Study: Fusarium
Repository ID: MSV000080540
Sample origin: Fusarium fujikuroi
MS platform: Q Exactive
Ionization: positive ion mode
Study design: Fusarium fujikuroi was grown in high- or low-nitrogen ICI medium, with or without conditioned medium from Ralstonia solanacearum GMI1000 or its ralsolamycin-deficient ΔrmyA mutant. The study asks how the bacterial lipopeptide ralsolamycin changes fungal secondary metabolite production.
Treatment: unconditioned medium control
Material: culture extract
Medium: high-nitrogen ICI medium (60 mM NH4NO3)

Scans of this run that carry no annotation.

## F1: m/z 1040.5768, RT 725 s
414.3024: 28
471.2198: 16
486.2192: 34
487.2285: 22
488.2294: 41
489.2288: 100
490.2297: 46
504.2265: 24
505.2299: 9
506.2240: 11
507.2390: 37
508.2421: 10
549.2522: 11
561.2073: 10

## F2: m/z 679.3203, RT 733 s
115.0759: 6
143.0703: 3
284.1257: 3
302.1356: 5
319.2422: 4
337.2531: 9
402.1888: 100
403.1923: 24
404.1951: 3
412.2838: 3
414.3013: 3
563.2732: 18
564.2772: 6
679.3203: 18

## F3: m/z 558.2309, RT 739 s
115.0758: 10
135.0809: 5
143.0706: 5
229.0805: 9
396.1901: 8
409.1986: 4
423.1725: 5
438.2015: 100
439.2050: 30
451.2119: 4
454.2911: 5
470.2589: 8
481.2197: 6
488.2686: 16

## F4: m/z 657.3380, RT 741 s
117.0550: 3
134.0970: 100
135.1003: 9
234.1489: 14
235.1521: 3
262.1440: 14
263.1482: 2
337.2527: 3
542.3451: 3
570.3370: 7
571.3236: 3

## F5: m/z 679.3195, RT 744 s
115.0758: 2
284.1255: 2
302.1379: 2
337.2520: 2
400.1731: 9
401.1769: 2
402.1887: 19
403.1921: 5
418.1844: 5
563.2723: 3
579.2677: 24
580.2710: 7
607.2656: 4
679.3199: 100

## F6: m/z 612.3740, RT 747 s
117.0551: 16
145.0499: 12
209.1331: 6
213.1639: 6
227.1435: 7
319.2426: 21
320.2461: 7
337.2529: 41
338.2563: 11
471.3110: 20
472.3138: 7
499.3057: 100
500.3092: 33
526.3504: 21

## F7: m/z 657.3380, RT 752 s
117.0551: 3
134.0970: 100
135.1003: 9
234.1489: 14
235.1523: 2
262.1439: 14
263.1471: 2
511.3030: 3
542.3447: 2
570.3382: 6
571.3282: 4
598.3351: 2

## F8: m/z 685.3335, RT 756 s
115.0758: 5
134.0969: 100
135.0810: 2
135.1005: 10
234.1490: 13
262.1438: 13
319.2431: 3
337.2519: 6
355.2636: 2
508.3414: 2
511.3017: 7
598.3348: 7
599.3281: 3
626.3678: 3

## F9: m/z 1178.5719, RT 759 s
119.0733: 3
134.0970: 100
135.1002: 7
216.1386: 8
227.0840: 2
234.1490: 3
244.1335: 8
262.1438: 14
395.2328: 12
396.2377: 3
423.2274: 2
470.2859: 2

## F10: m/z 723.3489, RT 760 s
135.0809: 66
136.0845: 6
177.0912: 9
209.1167: 36
210.1207: 5
287.1282: 10
337.2532: 6
403.1903: 11
412.2860: 5
418.2139: 8
571.2682: 14
645.3060: 100
646.3095: 44
647.3122: 8

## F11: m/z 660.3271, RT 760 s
135.0809: 14
209.1175: 19
213.0914: 13
287.1281: 43
288.1316: 7
477.2281: 13
511.3033: 23
512.3063: 11
570.3403: 21
571.3340: 39
572.3366: 15
645.3057: 100
646.3089: 42
647.3140: 10

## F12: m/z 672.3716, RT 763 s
89.0607: 3
100.1127: 3
115.0758: 8
134.0969: 11
204.1389: 4
232.1338: 4
268.2997: 4
452.2774: 3
470.2883: 30
471.2914: 9
542.3440: 5
584.3558: 100
585.3589: 36
586.3719: 5

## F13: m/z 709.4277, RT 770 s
73.0658: 5
115.0758: 100
116.0793: 6
209.1310: 5
227.0839: 5
319.2419: 11
322.2131: 7
337.2526: 30
338.2561: 6
394.2750: 9
412.2872: 6
466.3315: 14
526.3533: 11
674.4214: 5

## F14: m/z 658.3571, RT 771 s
134.0967: 2
355.2636: 2
454.2932: 4
470.2891: 2
542.3455: 70
543.3489: 23
544.3507: 3
570.3403: 100
571.3434: 38
572.3458: 6
598.3348: 9
599.3374: 3
658.3571: 7

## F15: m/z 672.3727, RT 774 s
89.0607: 2
115.0762: 3
470.2877: 36
471.2909: 11
558.3190: 2
584.3561: 100
585.3592: 39
586.3608: 5

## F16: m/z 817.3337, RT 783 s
57.0710: 3
86.0973: 5
89.0608: 4
135.0811: 5
184.0738: 100
185.0778: 5
728.3949: 4
781.3528: 11
782.3620: 4
817.3315: 47

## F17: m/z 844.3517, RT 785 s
135.0809: 14
184.0738: 37
199.0585: 3
213.0733: 9
227.0831: 9
534.2377: 11
535.2427: 8
709.2977: 100
710.3022: 53
711.3068: 4
724.3216: 96
725.3248: 50
726.3206: 7
767.3378: 4

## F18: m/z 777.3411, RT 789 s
107.0496: 4
117.0553: 5
135.0809: 100
136.0842: 8
161.0962: 4
173.0962: 19
191.1069: 9
209.1176: 6
227.0834: 37
228.0867: 4
229.0804: 6
307.1546: 8
325.1805: 9
385.2706: 4

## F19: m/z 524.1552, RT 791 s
105.0704: 3
135.0809: 32
136.0845: 3
173.0961: 4
227.0834: 100
228.0869: 16
229.0804: 36
230.0840: 4
319.0867: 16
320.0898: 5
321.0837: 17
355.2632: 7
427.3219: 4
431.3167: 4

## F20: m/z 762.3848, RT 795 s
117.0551: 100
118.0582: 5
135.0809: 52
136.0840: 4
173.0964: 25
184.0738: 57
191.1073: 4
209.1177: 10
233.1167: 4
251.1281: 12
325.1800: 16
326.1827: 4
457.2381: 6
535.2700: 7

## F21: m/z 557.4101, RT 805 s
81.0708: 3
87.0449: 4
95.0863: 3
100.1128: 2
105.0706: 100
106.0738: 9
115.0757: 2
175.1233: 91
176.1269: 10
438.2016: 3
471.3083: 14

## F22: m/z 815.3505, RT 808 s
135.0809: 61
136.0842: 5
173.0959: 6
177.0913: 8
184.0737: 100
185.0766: 4
209.1179: 6
227.0835: 51
228.0877: 7
229.0807: 9
254.1032: 7
737.3079: 15
738.3149: 7
739.3041: 6

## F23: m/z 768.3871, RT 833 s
84.0816: 46
135.0809: 100
136.0841: 8
140.0709: 6
173.0963: 12
191.1071: 7
209.1174: 25
227.0834: 69
228.0867: 10
229.0803: 14
248.1642: 6
325.1799: 20
493.2576: 9
511.2248: 16

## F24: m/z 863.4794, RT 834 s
134.0969: 100
135.0807: 2
135.1005: 6
204.1388: 50
205.1425: 6
232.1334: 57
233.1362: 9
244.1326: 4
332.1859: 11

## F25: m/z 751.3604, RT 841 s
84.0816: 19
107.0496: 3
135.0809: 100
136.0842: 8
164.0084: 3
173.0963: 11
191.1069: 7
209.1174: 21
227.0833: 58
228.0866: 7
229.0803: 11
325.1800: 15
493.2576: 4
511.2253: 5

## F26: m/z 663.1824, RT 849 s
100.1114: 7
135.0809: 5
227.0836: 9
228.0868: 6
229.0805: 38
230.0837: 14
495.2664: 9
574.3504: 100
575.3539: 42
576.3572: 10
625.2107: 5
627.2068: 9
661.1864: 11
663.1844: 32

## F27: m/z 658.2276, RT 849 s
105.0706: 2
135.0809: 11
227.0834: 100
228.0868: 18
229.0803: 40
230.0837: 4
267.1147: 9
268.1179: 3
269.1119: 3
337.2525: 3
453.1596: 6
454.1628: 3
455.1567: 8
528.3298: 7

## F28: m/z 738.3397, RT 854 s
115.0758: 13
117.0551: 67
135.0213: 9
135.0809: 97
136.0839: 7
173.0964: 38
191.1075: 5
209.1172: 31
227.0834: 100
228.0868: 13
229.0803: 18
251.1280: 9
325.1803: 15
511.2251: 8

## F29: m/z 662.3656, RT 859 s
59.0501: 3
73.0292: 4
89.0606: 4
100.1129: 5
115.0760: 3
143.0706: 4
229.0807: 4
439.2013: 3
495.2667: 11
496.2679: 3
551.3289: 3
574.3505: 100
575.3538: 38
576.3561: 5

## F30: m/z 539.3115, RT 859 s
71.0866: 3
87.0449: 2
89.0606: 4
105.0705: 3
134.0970: 100
135.1002: 9
204.1388: 39
205.1421: 6
232.1333: 21
233.1366: 3
281.2957: 2
282.2786: 10
283.2823: 3
355.2632: 4
